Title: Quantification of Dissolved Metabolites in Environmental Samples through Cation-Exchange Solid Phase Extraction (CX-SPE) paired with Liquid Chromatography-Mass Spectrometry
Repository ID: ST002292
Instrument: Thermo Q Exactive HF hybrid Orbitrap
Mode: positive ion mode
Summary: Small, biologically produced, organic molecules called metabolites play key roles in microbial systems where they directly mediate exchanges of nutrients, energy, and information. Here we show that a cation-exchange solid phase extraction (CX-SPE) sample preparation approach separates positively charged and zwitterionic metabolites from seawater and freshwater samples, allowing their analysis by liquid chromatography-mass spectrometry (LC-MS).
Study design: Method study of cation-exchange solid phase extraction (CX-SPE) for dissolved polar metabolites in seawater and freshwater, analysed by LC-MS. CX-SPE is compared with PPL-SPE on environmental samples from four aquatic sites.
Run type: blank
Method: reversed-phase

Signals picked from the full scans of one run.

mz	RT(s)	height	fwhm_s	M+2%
103.062	45	1.6e5	2	-
175.108	45	1.6e5	6	-
210.076	45	1.5e5	3	-
134.118	45	1.5e5	3	-
115.948	45	1.3e5	4	-
273.054	45	1.3e5	5	-
144.077	45	1.3e5	4	-
134.045	45	1.3e5	5	-
228.032	45	1.2e5	3	-
114.066	45	1.1e5	5	-
133.065	45	9.0e4	4	-
220.118	45	8.5e4	4	-
330.951	45	8.3e4	4	-
101.035	45	8.1e4	4	-
106.948	45	7.7e4	2	-
131.082	45	3.2e5	4	-
132.077	45	2.2e5	5	-
222.500	45	2.2e5	6	-
142.086	45	2.2e5	4	-
136.018	45	1.3e5	4	-
189.087	45	1.3e5	6	-
309.106	45	1.2e5	2	-
140.034	45	8.7e4	3	-
194.048	45	8.7e4	2	-
218.009	45	8.4e4	3	-
153.127	45	8.0e4	9	-
257.970	45	7.9e4	3	-
129.066	45	5.0e5	6	-
119.961	45	3.0e5	6	-
112.040	45	1.5e5	6	-
159.055	45	1.1e5	14	-
217.118	45	1.1e5	4	-
203.009	45	1.0e5	2	-
298.091	45	9.9e4	2	-
168.066	46	2.3e5	7	-
158.045	46	1.5e5	1	-
163.001	46	1.2e5	4	-
104.968	46	1.2e5	3	-
98.024	46	1.1e5	3	-
226.053	46	9.5e4	13	-
